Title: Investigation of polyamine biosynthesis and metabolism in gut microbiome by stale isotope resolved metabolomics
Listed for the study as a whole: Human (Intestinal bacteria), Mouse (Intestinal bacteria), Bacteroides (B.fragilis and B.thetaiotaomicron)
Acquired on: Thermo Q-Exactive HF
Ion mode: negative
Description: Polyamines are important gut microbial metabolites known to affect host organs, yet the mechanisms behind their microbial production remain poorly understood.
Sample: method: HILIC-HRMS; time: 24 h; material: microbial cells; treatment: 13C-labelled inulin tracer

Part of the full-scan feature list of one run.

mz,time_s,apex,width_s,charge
259.0199,671,1.3e6,9,1
292.9208,671,9.1e5,20,-
121.0270,671,7.0e5,38,-
223.0257,671,5.2e5,2,-
78.9568,672,2.3e6,3,-
78.9568,673,3.0e6,2,-
61.9946,673,1.1e6,1,-
134.0151,673,8.9e5,6,-
91.0197,674,4.2e6,12,-
101.0584,674,2.0e6,3,-
68.9936,674,1.5e6,2,-
59.0118,674,6.6e5,3,-
112.9348,674,7.2e5,19,-
78.9568,676,2.5e6,2,-
165.0383,677,1.4e6,16,-
115.0012,677,5.9e5,2,-
65.0124,678,1.9e6,4,-
78.9568,679,3.0e6,4,-
101.0584,679,2.0e6,6,-
68.9936,679,1.5e6,4,-
115.0740,679,1.4e6,6,-
59.0118,679,7.3e5,4,-
65.0124,680,2.0e6,3,-
68.9936,682,1.7e6,3,-
115.0740,682,1.6e6,4,-
62.9952,682,1.2e6,7,-
59.0118,682,6.7e5,2,-
87.0428,682,6.5e5,6,-
241.9773,683,1.1e6,10,-
61.9862,683,3.3e6,5,1
78.9568,683,3.1e6,4,-
101.0584,683,2.3e6,5,-
68.9936,683,1.7e6,3,-
87.0428,683,6.9e5,13,-
289.0304,684,7.2e5,12,-
59.0118,684,5.8e5,2,-
143.1052,685,5.5e5,3,-
91.0197,686,4.5e6,5,-
78.9568,686,3.0e6,3,-
65.0124,686,2.0e6,4,1
115.0740,686,1.5e6,7,-
62.9952,686,1.2e6,3,-
59.0118,686,7.4e5,3,-
93.0322,686,7.3e5,3,-
94.9782,686,5.4e5,15,-
133.0118,687,1.1e6,6,-
62.9952,688,7.5e5,4,-
199.9667,689,8.9e6,13,1
152.9837,689,8.2e5,11,-
78.9568,690,2.3e6,6,-
68.9936,690,1.7e6,2,-
61.9946,690,1.2e6,1,-
91.0197,691,3.8e6,6,1
59.0118,691,7.9e5,4,-
93.0322,691,6.4e5,8,-
68.9935,693,1.3e6,2,-
62.9952,693,8.4e5,3,-
143.1052,693,5.4e5,5,-
101.0584,693,1.9e6,5,-
115.0740,693,1.4e6,8,-
165.0383,693,1.2e6,5,-
93.0322,695,4.6e5,1,-
96.9672,696,1.3e7,2,-
68.9936,696,1.3e6,1,-
62.9952,696,9.4e5,6,-
96.9672,697,1.4e7,1,-
78.9568,697,1.5e6,5,-
68.9936,697,1.5e6,1,-
165.0383,697,1.1e6,2,-
59.0118,697,7.3e5,8,-
65.0124,697,2.4e6,10,-
68.9936,699,1.2e6,1,-
61.0040,699,4.7e5,2,-
91.0197,701,4.5e6,4,-
78.9568,701,1.9e6,3,-
68.9936,701,1.8e6,4,-
115.0740,701,1.5e6,3,-
167.9944,701,1.5e6,7,-
62.9952,701,1.3e6,6,-
165.0383,701,1.2e6,3,-
88.9857,701,9.4e5,16,-
165.0383,702,1.0e6,1,-
96.9672,702,9.4e6,2,-
425.0770,703,1.1e6,12,-
65.0124,703,1.9e6,4,-
59.0118,703,6.9e5,2,-
101.0584,704,2.8e6,2,-
91.0197,704,4.6e6,6,-
65.0124,704,2.2e6,5,-
78.9568,704,2.0e6,3,-
115.0740,704,1.7e6,3,-
165.0383,704,1.3e6,5,-
88.9857,704,1.1e6,6,-
59.0118,704,8.2e5,5,-
143.1052,704,6.1e5,11,-
96.9578,704,5.2e5,9,-
78.9568,707,1.4e6,1,-
115.0740,707,1.4e6,2,-
61.9946,707,8.4e5,1,-
368.0557,707,2.7e6,16,1
101.0584,708,2.7e6,4,-
68.9936,708,2.1e6,7,1
78.9568,708,1.8e6,2,-
93.0322,708,8.2e5,5,-
101.0584,710,2.9e6,3,-
115.0740,710,1.7e6,8,-
165.0383,710,1.4e6,5,-
87.0428,710,9.2e5,25,-
121.0270,710,7.3e5,9,-
68.9935,711,1.3e6,1,-
61.9946,712,1.1e6,1,-
101.0584,712,1.8e6,4,-
96.9672,713,1.3e7,6,-
65.0124,713,1.8e6,3,-
68.9936,713,1.4e6,2,-
398.0119,713,8.6e5,11,-
59.0118,714,4.7e5,2,-
78.9568,714,9.5e5,2,-
93.0322,714,5.4e5,2,-
259.0199,716,2.2e6,8,1
275.0860,716,2.0e6,9,1
167.9944,716,1.7e6,17,-
171.1364,716,1.0e6,23,-
319.1028,716,4.6e5,12,-
78.9568,716,9.2e5,1,-
68.9936,717,1.3e6,4,-
61.9862,717,3.7e6,32,-
65.0124,717,2.9e6,4,-
101.0584,717,2.5e6,2,1
78.9568,717,1.6e6,2,-
84.0068,717,8.6e5,9,-
59.0118,717,7.7e5,1,1
121.0271,718,7.3e5,17,-
93.0322,718,7.0e5,3,-
101.0585,718,1.4e6,2,1
165.0383,719,1.5e6,15,-
96.9672,719,1.4e7,3,-
101.0584,719,3.0e6,4,-
68.9936,719,2.3e6,4,-
115.0740,719,1.7e6,5,-
88.9857,719,1.3e6,4,-
59.0118,719,8.5e5,10,-
94.9782,719,6.9e5,14,-
65.0124,722,1.6e6,3,-
78.9568,722,8.4e5,2,-
115.0740,723,1.3e6,1,-
168.9786,724,2.8e6,3,-
88.9857,724,6.1e5,2,-
78.9568,724,8.0e5,2,-
96.9673,724,6.8e6,2,-
91.0198,724,3.1e6,4,-
68.9936,724,1.4e6,4,-
62.9953,724,9.5e5,2,-
65.0124,725,1.6e6,3,-
216.9279,726,3.8e6,15,-
168.9787,726,3.5e6,2,-
218.9237,726,4.9e5,14,-
115.0741,726,1.1e6,2,-
59.0119,726,5.5e5,2,-
115.0740,728,1.9e6,4,-
78.9568,728,7.8e5,3,-
59.0118,728,6.8e5,2,-
88.9857,728,6.7e5,5,-
96.9673,729,1.0e7,5,-
61.9862,729,3.7e6,30,-
65.0124,729,2.0e6,5,1
68.9936,729,2.0e6,2,-
84.0068,729,7.9e5,13,1
93.0323,729,7.7e5,9,-
87.0428,729,7.6e5,7,-
94.9783,729,5.9e5,8,-
78.9568,730,1.2e6,2,-
168.9787,730,7.9e6,5,1
91.0197,730,4.8e6,7,-
165.0383,730,1.7e6,6,-
171.1364,730,1.0e6,8,-
143.1053,730,8.2e5,9,1
311.0351,730,8.1e5,12,-
101.0584,731,2.5e6,11,-
61.9944,732,1.2e6,1,-
68.9936,734,1.1e6,2,-
65.0124,736,1.7e6,2,-
68.9936,736,1.5e6,2,-
78.9568,736,8.2e5,7,-
171.1365,736,7.3e5,1,-
59.0118,736,7.1e5,5,-
65.0124,737,1.5e6,2,-
93.0323,737,5.9e5,6,-
94.9783,738,4.8e5,5,-
96.9673,738,5.0e6,1,-
115.0740,739,1.5e6,3,-
65.0124,740,1.6e6,3,-
78.9568,740,6.1e5,1,-
96.9672,740,8.4e6,5,-
91.0197,740,5.7e6,3,-
88.9857,740,2.2e6,4,-
68.9936,740,1.9e6,10,-
115.0740,740,1.6e6,2,-
93.0322,740,8.5e5,5,-
87.0428,740,8.4e5,8,-
59.0118,740,8.1e5,6,-
96.9577,743,3.5e6,2,-
59.0118,743,6.0e5,2,-
259.9338,743,7.6e5,12,-
115.0740,744,1.4e6,2,-
88.9857,744,2.5e6,2,-
59.0118,744,6.5e5,4,-
96.9672,745,5.5e6,5,-
61.9943,746,1.7e6,2,-
98.9535,746,8.9e5,2,-
78.9568,746,6.5e5,7,-
91.0197,746,4.3e6,3,-
61.9946,747,1.0e6,1,-
289.9442,747,6.1e5,9,-
88.9857,748,6.2e6,5,1
84.0068,748,7.3e5,7,-
194.9342,748,5.3e5,7,-
61.9862,750,3.1e6,4,-
101.0584,750,2.6e6,6,-
115.0740,750,2.2e6,8,-
68.9935,750,2.1e6,3,-
165.0383,750,1.8e6,83,-
171.1364,750,1.3e6,34,-
143.1052,750,1.0e6,23,-
121.0270,750,8.9e5,22,-
194.9338,750,8.8e5,3,-
59.0118,750,1.0e6,2,-
88.9857,752,5.2e6,2,1
91.0198,752,4.9e6,4,1
65.0124,752,2.1e6,6,-
97.9571,752,1.5e6,3,-
98.9619,752,1.5e6,9,-
168.9609,752,1.5e6,13,-
195.9244,752,1.5e6,13,-
216.9068,752,7.1e5,21,-
138.9682,752,5.0e5,8,-
196.9288,753,1.4e6,13,-
88.9857,754,2.6e6,2,-
61.9863,755,2.3e6,7,-
101.0584,755,2.0e6,4,-
91.0198,756,2.6e6,2,-
88.9857,757,1.9e6,2,-
176.9143,757,9.2e5,13,-
194.9163,757,5.7e5,11,-
65.0124,758,1.6e6,3,-
115.0740,759,1.9e6,9,-
98.9535,759,8.1e6,11,-
91.0197,759,5.3e6,10,1
88.9857,759,4.5e6,2,-
101.0584,759,3.1e6,4,-
68.9936,759,2.4e6,4,-
97.9571,759,1.2e6,6,-
59.0118,759,1.1e6,7,-
87.0428,759,8.5e5,5,-
78.9568,759,7.1e5,7,-
194.9174,759,6.4e5,6,-
118.9396,759,4.7e5,10,-
184.9558,761,7.2e5,12,-
101.0584,762,2.1e6,3,-
68.9935,762,1.7e6,3,-
65.0124,763,1.7e6,6,-
62.9952,764,8.3e5,6,-
264.9400,764,6.6e5,14,-
96.9669,765,2.4e6,2,-
98.9535,765,1.7e6,3,-
61.9946,765,9.6e5,1,-
59.0118,766,7.3e5,6,-
61.9944,767,1.0e6,1,-
101.0584,768,1.9e6,11,-
98.9535,768,6.2e5,4,-
96.9672,771,5.7e6,1,-
88.9857,771,4.9e6,2,1
61.9862,771,3.6e6,38,1
101.0584,771,2.9e6,6,-
68.9936,771,2.1e6,3,-
65.0124,771,2.0e6,5,1
115.0740,771,2.0e6,6,-
93.0322,771,8.7e5,6,1
87.0428,771,8.5e5,25,-
78.9568,771,7.3e5,5,-
143.1052,771,6.8e5,6,-
96.9672,772,3.2e6,2,-
68.9936,772,1.4e6,2,-
88.9857,772,2.3e6,2,-
60.9783,773,6.4e5,3,-
65.0124,774,1.5e6,3,-
96.9672,774,3.5e6,2,-
61.0038,774,8.6e5,2,-
61.0035,775,5.8e5,4,-
115.0740,775,1.4e6,5,-
84.0068,775,5.8e5,5,-
96.9672,777,3.0e6,3,-
88.9857,777,2.5e6,3,-
93.0322,777,5.2e5,4,-
115.0740,779,1.3e6,1,-
91.0197,780,3.8e6,13,-
101.0584,780,2.0e6,11,-
84.0068,780,6.5e5,4,1
93.0322,780,5.6e5,3,1
59.0118,780,9.3e5,13,-
121.0270,780,5.8e5,7,-
96.9672,781,3.0e6,1,-
61.9946,781,8.9e5,1,-
115.0740,783,1.4e6,6,-
96.9672,783,2.8e6,3,-
68.9936,783,1.4e6,4,-
93.0322,783,5.5e5,6,-
96.9672,786,2.9e6,3,-
61.9946,786,1.1e6,1,-
65.0124,786,1.5e6,5,-
59.0118,786,6.9e5,4,1
61.0038,786,6.7e5,6,-
96.9672,788,3.9e6,7,-
88.9857,788,2.6e6,2,-
101.0584,788,2.3e6,2,-
68.9936,788,1.8e6,7,-
65.0124,788,1.8e6,6,-
93.0322,788,7.5e5,10,-
59.0118,788,7.4e5,4,-
175.0222,788,7.1e5,15,-
101.0584,790,2.1e6,2,-
115.0740,790,1.6e6,3,-
91.0197,791,3.8e6,11,-
115.0740,792,1.6e6,2,-
232.9228,792,4.7e5,11,-
59.0118,792,6.4e5,3,-
68.9936,794,1.4e6,3,1
59.0118,794,6.4e5,4,-
61.9946,795,8.2e5,1,-
96.9672,797,2.6e6,1,-
68.9936,797,1.4e6,1,-
65.0124,798,1.7e6,6,-
61.9943,798,8.7e5,1,-
68.9935,799,1.4e6,2,-
121.0270,799,6.2e5,13,-
96.9672,801,3.5e6,6,-
65.0124,801,1.7e6,3,-
68.9935,803,1.7e6,4,1
115.0740,803,1.6e6,8,-
121.0270,803,6.8e5,6,-
93.0322,804,4.9e5,2,-
88.9857,805,2.1e6,1,-
68.9935,806,1.7e6,3,-
93.0322,806,6.5e5,1,-
96.9672,807,2.3e6,2,-
61.9944,807,1.1e6,1,-
61.9943,808,9.0e5,2,-
96.9672,809,2.2e6,3,-
93.0322,809,4.6e5,1,-
59.0118,809,7.2e5,5,-
115.0740,810,1.3e6,4,-
61.9944,810,1.1e6,2,-
88.9857,811,1.2e6,2,-
61.9944,812,9.4e5,1,-
96.9672,812,3.1e6,2,-
88.9857,813,1.8e6,2,-
115.0740,813,1.6e6,2,-
93.0322,813,6.8e5,4,-
96.9672,814,2.9e6,1,-
88.9857,814,1.2e6,3,1
91.0197,815,5.8e6,6,-
96.9672,815,4.4e6,2,-
61.9862,815,4.0e6,4,1
101.0584,815,2.6e6,2,1
88.9857,815,2.3e6,2,1
68.9936,815,2.2e6,8,-
61.9944,815,2.2e6,4,-
115.0740,815,2.0e6,4,-
65.0124,815,2.0e6,8,1
191.0171,815,1.5e6,19,1
93.0322,815,9.0e5,3,-
59.0118,815,8.7e5,4,-
84.0068,815,8.1e5,12,1
87.0428,815,8.0e5,19,-
143.1052,815,7.7e5,6,1
121.0270,815,7.4e5,10,-
94.9782,815,6.7e5,4,-
112.9348,815,5.4e5,19,-
96.9672,818,2.3e6,2,-
68.9936,818,1.3e6,2,-
93.0322,818,5.4e5,3,-
59.0118,818,6.0e5,2,-
61.9946,819,9.9e5,1,-
96.9672,820,2.2e6,3,-
68.9936,820,1.3e6,2,-
65.0124,822,1.6e6,6,-
88.9857,822,1.2e6,5,-
96.9672,822,2.4e6,2,-
61.9946,824,1.0e6,1,-
65.0124,824,1.5e6,2,-
96.9672,825,2.6e6,4,-
68.9936,825,1.5e6,5,-
88.9857,825,1.3e6,2,-
59.0118,825,7.6e5,6,-
96.9577,825,6.5e5,8,-
91.0197,825,4.1e6,6,-
87.0428,825,6.4e5,10,1
93.0322,825,6.3e5,7,1
59.0118,826,5.9e5,3,-
121.0270,826,5.7e5,4,-
